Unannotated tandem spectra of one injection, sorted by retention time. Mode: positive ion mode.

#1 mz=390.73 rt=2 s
• 278.70:54
• 278.05:9
• 260.30:19
• 258.92:3
• 166.65:53
• 149.57:2
• 148.87:100
• 112.42:6

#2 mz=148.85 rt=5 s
• 148.79:100
• 130.63:11
• 121.29:5
• 78.73:8
• 70.70:7
• 44.65:10

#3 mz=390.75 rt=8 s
• 298.47:3
• 278.74:56
• 278.08:7
• 260.73:3
• 260.11:10
• 166.65:40
• 165.95:3
• 165.30:4
• 148.87:100
• 112.51:3

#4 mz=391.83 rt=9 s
• 279.70:4
• 278.61:99
• 260.37:33
• 258.76:2
• 166.61:36
• 149.84:3
• 148.89:100
• 112.56:3

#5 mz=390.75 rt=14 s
• 278.63:77
• 260.39:16
• 259.28:3
• 166.64:51
• 148.87:100
• 112.36:2

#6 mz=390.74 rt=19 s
• 278.64:61
• 277.17:3
• 260.35:19
• 259.20:4
• 166.68:49
• 165.83:3
• 148.87:100
• 112.49:3

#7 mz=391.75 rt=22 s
• 279.69:2
• 278.67:80
• 277.86:5
• 260.65:18
• 259.99:17
• 258.73:2
• 166.62:37
• 149.97:3
• 148.88:100
• 112.60:4

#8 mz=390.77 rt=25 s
• 278.62:91
• 277.80:3
• 260.37:20
• 259.57:3
• 258.42:2
• 166.62:60
• 165.57:3
• 148.86:100
• 111.92:2

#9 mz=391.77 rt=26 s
• 279.61:4
• 278.57:87
• 261.60:3
• 260.34:31
• 259.27:3
• 167.69:3
• 166.65:45
• 149.85:5
• 148.87:100
• 112.49:5

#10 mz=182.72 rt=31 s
• 182.66:17
• 164.66:3
• 163.73:2
• 154.60:100
• 150.60:2
• 126.61:14

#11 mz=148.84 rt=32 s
• 148.96:100
• 120.84:12
• 116.71:2
• 104.94:5
• 68.30:11
• 42.71:7

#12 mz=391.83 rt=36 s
• 279.66:8
• 278.66:92
• 277.42:2
• 260.36:36
• 259.49:9
• 166.68:36
• 149.89:3
• 148.90:100
• 148.14:3
• 112.60:4

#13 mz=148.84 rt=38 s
• 148.87:100
• 130.51:22
• 120.74:2
• 115.58:4
• 106.97:7
• 75.95:5
• 72.64:10
• 42.67:6

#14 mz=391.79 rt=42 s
• 279.56:3
• 278.61:93
• 260.40:31
• 259.20:5
• 258.03:4
• 251.05:3
• 166.63:37
• 149.82:3
• 148.85:100
• 112.61:5

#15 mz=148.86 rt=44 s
• 148.76:100
• 130.94:9
• 120.81:38
• 112.16:4
• 92.59:7

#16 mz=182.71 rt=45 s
• 182.64:11
• 164.80:6
• 154.68:100
• 136.79:3
• 126.57:12
• 104.72:3
• 98.75:4

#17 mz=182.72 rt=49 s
• 182.77:19
• 154.63:100
• 126.45:11
• 122.45:3

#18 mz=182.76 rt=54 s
• 182.75:19
• 164.85:3
• 154.66:100
• 136.62:2
• 126.76:12

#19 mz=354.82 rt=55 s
• 354.81:65
• 284.63:100
• 266.75:24

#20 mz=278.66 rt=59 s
• 259.44:14
• 242.94:5
• 204.66:100
• 203.56:40
• 166.76:29
• 148.91:19

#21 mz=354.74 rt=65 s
• 354.72:33
• 284.70:100
• 284.02:20
• 268.90:14
• 266.78:13

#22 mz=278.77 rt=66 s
• 260.19:4
• 222.34:19
• 204.51:100
• 166.20:35
• 148.81:47

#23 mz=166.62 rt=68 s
• 166.95:22
• 148.89:100
• 138.96:47
• 108.78:6
• 104.54:13
• 82.13:20

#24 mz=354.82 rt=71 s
• 354.83:100
• 284.65:74
• 266.73:37

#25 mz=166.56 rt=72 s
• 166.77:45
• 148.77:35
• 138.77:4
• 120.66:7
• 109.06:10
• 104.66:100
• 96.56:24

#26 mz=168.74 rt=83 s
• 168.95:67
• 150.59:100
• 149.69:9
• 132.86:32
• 126.63:6
• 122.84:36
• 110.68:19
• 108.76:9
• 106.78:17

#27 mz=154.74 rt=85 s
• 137.15:14
• 136.54:100
• 135.83:23
• 126.76:24
• 118.77:13
• 108.75:32
• 94.70:12
• 80.69:30
• 72.64:20
• 71.63:8

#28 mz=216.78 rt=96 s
• 215.22:23
• 199.52:5
• 198.70:100
• 197.51:12
• 167.27:13
• 160.87:27
• 146.68:10
• 127.35:3
• 118.00:8
• 110.65:16

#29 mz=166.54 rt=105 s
• 166.90:5
• 148.73:66
• 138.84:38
• 124.25:32
• 122.52:26
• 110.43:12
• 107.05:14
• 104.87:100

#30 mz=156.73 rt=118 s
• 156.82:29
• 138.51:100
• 136.60:18
• 128.82:23
• 128.09:14
• 113.98:19
• 110.50:14
• 98.58:16
• 94.90:11
• 82.36:12

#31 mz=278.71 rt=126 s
• 204.58:100
• 190.86:4
• 148.77:31
• 95.01:15

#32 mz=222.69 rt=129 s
• 222.60:100
• 208.73:77
• 206.59:6
• 205.17:37
• 204.08:3
• 194.76:24
• 176.67:41
• 138.70:26

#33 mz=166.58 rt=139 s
• 166.80:6
• 162.95:6
• 151.46:8
• 148.78:100
• 138.42:2
• 134.57:15
• 133.15:4
• 122.65:3
• 119.60:5
• 104.85:16

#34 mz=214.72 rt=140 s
• 214.72:100
• 197.02:62
• 182.64:52
• 168.90:33
• 157.67:46
• 156.95:51
• 126.73:56
• 124.12:19
• 120.81:37
• 106.94:28

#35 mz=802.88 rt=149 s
• 772.39:29
• 732.97:93
• 672.36:100
• 664.71:10
• 653.97:38
• 492.06:63

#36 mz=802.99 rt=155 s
• 802.78:5
• 770.99:10
• 763.81:42
• 740.27:27
• 673.05:10
• 618.02:44
• 412.93:100

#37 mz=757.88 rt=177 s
• 502.48:33
• 428.67:28
• 427.73:10
• 372.80:9
• 358.23:36
• 298.47:100
• 297.82:26
• 280.77:30
• 266.59:6
• 264.87:20

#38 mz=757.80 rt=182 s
• 757.84:7
• 621.59:4
• 502.56:17
• 428.70:16
• 358.43:5
• 355.26:4
• 298.47:100
• 284.35:7
• 280.90:23
• 238.21:4

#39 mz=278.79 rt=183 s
• 262.52:3
• 204.45:100
• 203.46:39
• 180.62:17
• 166.46:40
• 165.48:13
• 148.82:76

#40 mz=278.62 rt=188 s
• 274.75:5
• 263.52:4
• 250.94:2
• 249.91:8
• 234.71:3
• 204.60:100
• 203.84:11
• 166.44:34
• 148.69:36
• 144.62:8

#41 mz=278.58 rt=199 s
• 264.63:33
• 260.47:40
• 249.78:74
• 242.62:18
• 222.44:8
• 218.02:11
• 204.50:68
• 166.66:58
• 148.86:100
• 112.10:14

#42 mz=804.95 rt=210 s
• 771.09:25
• 685.86:3
• 603.82:9
• 414.01:100
• 412.62:48

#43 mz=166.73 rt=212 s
• 166.71:61
• 152.46:35
• 148.80:100
• 147.74:10
• 138.94:29
• 134.70:80
• 124.61:11
• 119.66:15
• 104.70:63
• 73.60:11

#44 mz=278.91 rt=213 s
• 264.43:10
• 260.83:2
• 250.63:11
• 246.61:5
• 232.71:4
• 204.63:100
• 203.10:6
• 166.57:77
• 148.89:72

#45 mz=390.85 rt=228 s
• 278.63:77
• 260.45:18
• 166.66:49
• 148.85:100
• 112.39:4

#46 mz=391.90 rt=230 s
• 279.56:6
• 278.64:100
• 277.63:2
• 260.51:27
• 259.74:12
• 166.69:47
• 166.06:3
• 148.87:87
• 112.57:4

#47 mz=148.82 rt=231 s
• 148.84:68
• 134.45:64
• 130.74:12
• 116.52:100
• 106.70:6
• 92.86:4
• 72.69:6

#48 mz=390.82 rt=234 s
• 278.62:90
• 260.44:19
• 259.77:3
• 258.98:2
• 166.63:58
• 148.85:100

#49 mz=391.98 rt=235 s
• 279.75:5
• 278.61:93
• 260.47:32
• 259.67:8
• 167.67:3
• 166.66:43
• 149.90:5
• 148.87:100
• 112.18:4

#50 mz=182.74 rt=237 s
• 182.65:15
• 164.72:3
• 154.63:100
• 126.59:10

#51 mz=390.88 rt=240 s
• 278.60:80
• 260.44:16
• 259.56:5
• 166.63:53
• 148.86:100
• 120.91:3
• 112.71:3

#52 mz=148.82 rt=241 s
• 148.80:51
• 134.47:59
• 130.78:3
• 130.04:15
• 127.24:4
• 116.53:100
• 111.91:3

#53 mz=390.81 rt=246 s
• 278.57:87
• 260.38:14
• 259.16:3
• 166.62:49
• 148.84:100
• 112.62:7
• 111.88:2

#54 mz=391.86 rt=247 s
• 279.67:5
• 278.67:85
• 278.00:4
• 260.43:36
• 259.65:4
• 259.04:4
• 166.67:31
• 148.89:100
• 112.58:2

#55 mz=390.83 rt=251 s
• 278.67:56
• 277.92:2
• 260.38:17
• 166.67:35
• 166.04:3
• 149.63:3
• 148.83:100
• 112.08:2

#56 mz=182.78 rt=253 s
• 182.83:14
• 154.64:100
• 153.41:2
• 126.65:10

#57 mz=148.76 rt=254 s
• 148.56:37
• 138.62:8
• 134.27:44
• 130.77:9
• 130.01:13
• 116.54:100
• 115.85:12
• 102.65:6
• 84.05:6
• 72.88:12

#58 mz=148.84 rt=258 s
• 148.88:73
• 143.65:2
• 138.40:7
• 134.44:32
• 129.81:5
• 116.62:100

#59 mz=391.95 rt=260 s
• 279.62:8
• 278.62:100
• 277.87:3
• 260.45:28
• 259.61:9
• 166.66:37
• 165.80:3
• 149.82:3
• 148.87:94
• 112.57:5

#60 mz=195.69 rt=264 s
• 195.85:11
• 181.47:19
• 180.75:14
• 176.80:8
• 174.82:3
• 163.57:100
• 162.77:3
• 162.04:9
• 119.72:6

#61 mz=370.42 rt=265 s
• 370.78:20
• 360.67:8
• 355.47:23
• 354.73:100
• 353.81:7
• 341.95:6
• 337.83:17
• 324.76:3
• 284.40:6

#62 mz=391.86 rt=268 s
• 279.69:4
• 278.62:97
• 260.25:27
• 167.68:3
• 166.65:42
• 164.76:4
• 149.81:5
• 148.84:100
• 112.65:5

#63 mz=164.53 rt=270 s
• 150.43:68
• 149.50:40
• 146.71:17
• 133.59:24
• 132.73:100
• 131.70:15
• 120.56:6
• 118.73:8
• 104.72:5
• 94.68:7

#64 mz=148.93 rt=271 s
• 148.82:76
• 139.72:6
• 138.53:2
• 134.49:46
• 130.64:11
• 120.69:10
• 119.37:5
• 116.55:100
• 102.70:5
• 80.71:3

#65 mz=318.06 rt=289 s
• 309.91:10
• 309.12:40
• 300.31:8
• 287.14:8
• 286.01:100
• 282.62:9
• 263.98:13
• 263.37:51
• 254.81:20
• 244.84:10

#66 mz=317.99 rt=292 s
• 309.14:23
• 300.62:15
• 286.10:100
• 282.64:17
• 277.25:6
• 264.03:23
• 263.36:60
• 254.56:15
• 250.53:7
• 243.85:10

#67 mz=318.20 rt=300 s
• 309.32:24
• 300.53:21
• 286.13:76
• 282.74:5
• 271.97:8
• 263.43:100
• 254.91:8
• 244.99:5
• 243.93:7
• 146.73:3

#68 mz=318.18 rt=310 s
• 309.19:32
• 300.48:25
• 286.97:8
• 286.23:100
• 282.30:10
• 263.45:98
• 254.76:14
• 250.21:10
• 244.80:10
• 243.83:7

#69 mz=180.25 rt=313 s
• 168.61:3
• 166.28:16
• 162.71:100
• 157.18:14
• 151.84:12
• 149.36:4
• 147.80:12
• 122.87:11
• 94.80:11
• 80.66:20

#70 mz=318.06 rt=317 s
• 317.98:13
• 310.06:21
• 309.17:23
• 300.55:19
• 285.99:100
• 264.06:24
• 263.42:84
• 254.64:11
• 250.48:14
• 243.67:13

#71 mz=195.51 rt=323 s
• 181.69:18
• 180.59:23
• 179.68:15
• 176.80:19
• 175.64:12
• 163.54:54
• 162.57:100
• 133.97:13
• 132.62:37
• 119.96:15

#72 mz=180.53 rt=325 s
• 169.61:4
• 166.34:12
• 165.35:9
• 162.72:100
• 152.78:7
• 149.65:4
• 148.51:23
• 134.61:31
• 122.67:41
• 104.88:4

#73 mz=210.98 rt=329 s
• 210.98:100
• 204.03:1
• 193.10:2
• 178.73:1
• 175.15:1
• 168.73:1
• 148.87:10
• 132.69:1

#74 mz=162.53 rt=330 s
• 162.87:100
• 147.70:22
• 144.13:30
• 131.71:22
• 130.63:47
• 117.96:19
• 116.75:36
• 106.56:55
• 104.76:25
• 88.68:21

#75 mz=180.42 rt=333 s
• 166.61:11
• 165.60:14
• 162.70:100
• 148.94:16
• 148.04:12
• 136.69:16
• 134.60:8
• 122.61:25
• 104.74:26
• 94.10:9

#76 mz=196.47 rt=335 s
• 181.42:60
• 180.53:4
• 179.21:10
• 177.75:5
• 163.56:100
• 160.49:3
• 136.51:3
• 134.64:3
• 123.04:4
• 119.67:3

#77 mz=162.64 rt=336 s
• 162.74:100
• 144.69:44
• 134.55:12
• 130.42:19
• 120.72:12
• 118.70:11
• 116.67:30
• 106.69:85
• 100.20:9
• 88.57:27

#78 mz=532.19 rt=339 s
• 514.10:64
• 504.82:8
• 504.08:100
• 499.90:43
• 494.76:84
• 485.90:29
• 430.94:48
• 417.02:75

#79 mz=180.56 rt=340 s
• 180.86:100
• 165.88:24
• 163.68:33
• 162.67:70
• 152.78:20
• 148.83:35
• 148.21:19
• 134.78:7
• 133.35:22
• 122.59:47

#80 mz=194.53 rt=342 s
• 194.79:48
• 192.71:11
• 184.27:39
• 180.09:21
• 179.46:100
• 176.54:46
• 175.37:18
• 162.53:16
• 161.51:69
• 132.74:16

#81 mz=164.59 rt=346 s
• 164.86:43
• 150.45:69
• 149.76:26
• 145.95:13
• 135.63:20
• 133.59:12
• 132.64:100
• 131.56:29
• 118.79:20
• 104.73:9

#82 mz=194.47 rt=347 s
• 194.81:21
• 180.30:9
• 179.46:36
• 176.56:26
• 166.61:44
• 162.66:9
• 161.58:100
• 156.47:5
• 132.39:5

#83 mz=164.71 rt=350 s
• 164.85:54
• 162.86:9
• 150.36:64
• 149.43:34
• 145.77:12
• 136.79:6
• 133.46:8
• 132.67:100
• 131.87:20
• 120.76:21

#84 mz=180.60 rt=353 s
• 180.94:52
• 166.40:20
• 165.42:15
• 163.49:11
• 162.49:100
• 152.40:11
• 149.26:11
• 148.50:41
• 120.93:9
• 104.79:29

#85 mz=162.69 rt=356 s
• 162.77:100
• 148.48:39
• 142.18:10
• 132.56:10
• 130.45:50
• 116.52:27
• 106.57:74
• 104.69:14
• 100.68:18
• 58.91:14

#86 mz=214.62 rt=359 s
• 214.76:69
• 212.95:17
• 197.89:45
• 196.65:43
• 195.68:42
• 168.63:24
• 158.52:15
• 157.63:100
• 126.76:28
• 107.81:24

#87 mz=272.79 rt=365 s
• 272.72:100
• 258.16:13
• 254.94:76
• 240.17:4
• 228.48:7
• 221.78:3
• 142.41:3

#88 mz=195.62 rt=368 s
• 195.83:19
• 181.38:44
• 180.45:20
• 176.66:24
• 166.94:3
• 163.60:100
• 162.78:38
• 148.50:4
• 115.79:7
• 84.49:5

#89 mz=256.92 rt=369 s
• 256.89:100
• 244.35:1
• 243.51:2
• 242.56:4
• 225.85:2
• 224.64:6
• 224.00:4
• 222.79:7
• 197.29:1
• 140.81:3

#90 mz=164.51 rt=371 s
• 162.94:8
• 150.47:100
• 149.56:56
• 146.38:9
• 145.43:20
• 132.70:41
• 131.51:16
• 122.72:9
• 117.61:20
• 104.99:8

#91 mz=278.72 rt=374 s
• 278.90:18
• 264.57:6
• 260.65:21
• 259.70:12
• 236.90:9
• 222.44:14
• 204.46:100
• 166.58:40
• 148.71:35
• 116.55:7

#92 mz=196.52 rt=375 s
• 196.83:11
• 188.67:4
• 181.32:42
• 178.67:7
• 166.71:4
• 163.59:100
• 162.96:4
• 149.88:3
• 140.44:3
• 123.10:3

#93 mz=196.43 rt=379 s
• 181.41:58
• 179.94:2
• 178.94:5
• 178.23:6
• 168.66:8
• 164.61:4
• 163.55:100
• 152.78:5
• 149.87:2
• 140.58:9

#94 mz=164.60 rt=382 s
• 164.65:17
• 150.32:45
• 149.56:18
• 136.97:13
• 133.83:8
• 132.66:100
• 131.93:6
• 130.84:5
• 120.36:13
• 104.37:16

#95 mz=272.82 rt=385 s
• 272.73:67
• 262.96:5
• 258.00:11
• 254.88:100
• 241.37:4
• 239.88:4
• 210.97:4
• 209.97:4
• 155.42:3

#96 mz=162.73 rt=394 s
• 162.82:100
• 148.60:12
• 147.99:26
• 144.99:20
• 132.38:18
• 130.62:33
• 116.86:16
• 106.54:12
• 104.74:16
• 88.52:6

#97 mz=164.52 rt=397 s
• 164.68:42
• 150.47:68
• 149.47:38
• 146.69:30
• 136.56:21
• 133.54:41
• 132.61:100
• 131.43:18
• 122.20:29
• 119.76:14

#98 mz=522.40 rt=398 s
• 476.26:63
• 466.66:8
• 409.56:100
• 407.42:19
• 402.48:8
• 395.85:13
• 351.31:65
• 279.82:19
• 262.73:10
• 221.37:42

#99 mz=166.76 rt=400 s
• 166.82:100
• 154.03:11
• 152.39:64
• 151.28:22
• 138.75:18
• 134.57:35
• 119.80:20
• 106.95:12
• 104.76:22
• 86.77:8

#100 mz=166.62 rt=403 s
• 166.73:43
• 164.91:22
• 152.33:100
• 148.82:78
• 136.87:25
• 134.55:81
• 133.52:24
• 120.94:55
• 119.71:31
• 80.95:23

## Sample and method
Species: Pseudomonas aeruginosa
Mass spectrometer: LCQ Advantage
Strain: PA14
Treatment: untreated
Data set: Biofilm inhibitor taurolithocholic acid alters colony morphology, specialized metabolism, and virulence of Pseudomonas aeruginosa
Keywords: Bile acids, biofilms, taurolithocholic acid
